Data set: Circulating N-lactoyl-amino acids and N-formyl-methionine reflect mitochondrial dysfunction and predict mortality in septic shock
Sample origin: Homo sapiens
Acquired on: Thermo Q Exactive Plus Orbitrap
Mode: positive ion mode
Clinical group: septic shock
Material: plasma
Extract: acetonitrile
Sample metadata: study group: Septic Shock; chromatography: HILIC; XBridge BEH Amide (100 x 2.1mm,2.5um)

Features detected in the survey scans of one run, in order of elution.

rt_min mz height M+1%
3.65 414.300 4.7e5 28
3.65 181.037 2.2e5 -
3.65 478.197 1.8e5 34
3.65 481.218 1.2e5 17
3.65 339.047 1.1e5 -
3.65 453.143 9.9e4 -
3.65 341.044 6.7e4 -
3.65 128.045 6.0e4 -
3.65 226.107 5.7e4 -
3.65 254.102 3.6e4 -
3.65 127.075 3.5e4 -
3.65 821.069 3.3e4 -
3.65 225.123 3.2e4 -
3.67 84.044 9.2e5 5
3.67 448.050 8.4e5 -
3.67 248.092 7.7e5 14
3.67 393.050 7.4e5 -
3.67 179.040 7.2e5 -
3.67 177.043 7.1e5 -
3.67 499.056 5.7e5 -
3.67 285.047 5.6e5 -
3.67 247.108 5.4e5 12
3.67 129.066 5.2e5 -
3.67 147.076 4.8e5 -
3.67 442.059 4.4e5 -
3.67 287.044 3.9e5 -
3.67 450.047 3.3e5 -
3.67 707.075 3.1e5 -
3.67 389.056 3.1e5 -
3.67 552.059 2.2e5 -
3.67 344.041 2.1e5 -
3.67 503.050 2.1e5 -
3.67 721.054 1.8e5 -
3.67 554.056 1.7e5 -
3.67 553.058 1.7e5 -
3.67 495.062 1.6e5 -
3.67 397.044 1.3e5 -
3.67 171.076 1.2e5 -
3.67 289.041 1.2e5 -
3.67 232.043 1.2e5 -
3.67 101.071 1.1e5 -
3.67 605.061 1.1e5 -
3.67 658.065 1.0e5 -
3.67 550.062 1.0e5 -
3.67 660.063 9.2e4 -
3.67 147.065 7.9e4 -
3.67 873.074 7.7e4 83
3.67 219.113 7.5e4 -
3.67 445.053 6.6e4 -
3.67 412.305 6.5e4 -
3.67 92.057 6.4e4 -
3.67 505.047 6.3e4 -
3.67 603.063 6.3e4 44
3.67 148.043 6.3e4 -
3.67 630.421 5.4e4 -
3.67 111.044 5.4e4 -
3.67 723.051 4.6e4 -
3.67 105.034 4.2e4 -
3.67 383.331 3.9e4 -
3.67 870.078 3.8e4 -
3.67 97.065 3.3e4 -
3.67 819.072 3.2e4 -
3.67 71.037 3.0e4 -
3.69 391.053 8.2e5 -
3.69 497.059 4.7e5 -
3.69 395.047 4.4e5 -
3.69 501.053 4.3e5 -
3.69 283.050 4.0e5 -
3.69 136.076 2.9e5 -
3.69 207.113 2.5e5 12
3.69 302.123 2.4e5 -
3.69 266.115 1.9e5 -
3.69 332.243 1.7e5 22
3.69 319.165 1.4e5 23
3.69 127.050 1.4e5 -
3.69 79.006 1.3e5 -
3.69 79.450 1.2e5 -
3.69 76.039 1.1e5 -
3.69 662.060 1.1e5 -
3.69 230.046 1.0e5 -
3.69 607.058 9.8e4 -
3.69 158.154 9.3e4 -
3.69 447.050 7.3e4 -
3.69 184.097 6.6e4 -
3.69 609.055 6.5e4 -
3.69 301.139 6.4e4 -
3.69 656.068 6.3e4 -
3.69 141.999 6.3e4 -
3.69 79.672 6.0e4 -
3.69 78.784 5.7e4 -
3.69 180.065 5.2e4 -
3.69 234.040 5.0e4 -
3.69 235.108 4.9e4 -
3.69 419.551 4.8e4 -
3.69 205.064 4.7e4 -
3.69 107.049 4.3e4 -
3.69 392.049 4.3e4 -
3.69 199.144 4.2e4 -
3.69 132.065 3.9e4 -
3.69 312.546 3.4e4 -
3.69 220.097 3.4e4 -
3.69 150.055 3.1e4 -
3.69 302.102 3.0e4 -
3.71 100.050 5.7e5 -
3.71 239.091 2.5e5 -
3.71 217.107 1.5e5 -
3.71 124.039 1.2e5 -
3.71 649.323 1.0e5 44
3.71 313.085 1.0e5 -
3.71 160.097 8.7e4 -
3.71 120.011 8.7e4 -
3.71 259.050 7.9e4 -
3.71 358.149 7.9e4 -
3.71 98.060 7.7e4 -
3.71 113.107 7.3e4 -
3.71 126.022 7.1e4 -
3.71 319.128 7.0e4 -
3.71 146.980 5.0e4 -
3.71 158.081 4.8e4 -
3.71 159.076 4.8e4 -
3.71 173.081 4.6e4 -
3.71 155.070 4.6e4 -
3.71 167.107 4.2e4 -
3.71 171.101 4.0e4 -
3.71 370.063 3.8e4 -
3.71 593.333 3.8e4 -
3.71 125.090 3.4e4 -
3.71 271.226 3.2e4 -
3.71 154.050 2.9e4 -
3.73 170.117 8.0e5 11
3.73 169.061 4.6e5 8
3.73 74.096 4.1e5 5
3.73 188.128 2.4e5 -
3.73 182.048 1.9e5 -
3.73 153.041 1.8e5 -
3.73 181.072 1.7e5 -
3.73 142.123 1.6e5 -
3.73 113.060 1.6e5 -
3.73 456.331 1.5e5 28
3.73 186.076 1.4e5 -
3.73 170.970 1.4e5 -
3.73 204.087 1.3e5 -
3.73 124.112 8.5e4 -
3.73 255.097 8.1e4 -
3.73 153.091 7.6e4 -
3.73 246.124 7.3e4 -
3.73 500.285 6.4e4 -
3.73 337.175 6.0e4 -
3.73 125.096 5.4e4 -
3.73 135.080 4.8e4 -
3.73 157.072 4.5e4 -
3.73 268.102 4.5e4 -
3.73 204.123 4.2e4 -
3.73 108.081 3.8e4 -
3.73 182.102 3.8e4 -
3.73 183.069 3.7e4 -
3.73 172.133 3.5e4 -
3.73 109.101 3.3e4 -
3.73 145.032 3.1e4 -
3.73 81.070 3.0e4 -
3.75 445.595 5.4e5 46
3.75 238.107 1.0e5 -
3.75 361.165 6.0e4 -
3.75 303.134 5.4e4 -
3.75 286.076 4.1e4 -
3.75 95.086 3.7e4 -
3.75 315.232 3.7e4 -
3.75 344.139 3.2e4 -
3.77 430.295 2.5e5 31
3.77 144.982 1.2e5 -
3.77 287.200 5.9e4 -
3.77 269.190 5.3e4 -
3.77 102.066 5.1e4 -
3.79 121.028 7.9e5 7
3.79 466.316 5.4e5 27
3.79 271.092 4.9e5 11
3.79 196.060 2.8e5 -
3.79 448.305 2.3e5 32
3.79 483.342 1.3e5 -
3.79 175.071 1.2e5 -
3.79 150.112 1.1e5 -
3.79 412.284 1.0e5 31
3.81 254.220 3.3e5 -
3.81 85.028 2.3e5 -
3.81 270.133 1.7e5 -
3.81 286.140 1.6e5 -
3.81 120.044 1.2e5 -
3.81 256.224 1.1e5 -
3.81 633.255 9.9e4 -
3.81 488.298 8.1e4 -
3.81 187.096 7.9e4 -
3.81 323.171 6.2e4 -
3.81 298.128 5.4e4 -
3.81 239.106 5.1e4 -
3.81 138.066 4.6e4 -
3.81 393.223 4.0e4 -
3.81 266.106 4.0e4 -
3.81 258.818 4.0e4 -
3.81 293.098 3.8e4 -
3.81 275.094 3.2e4 -
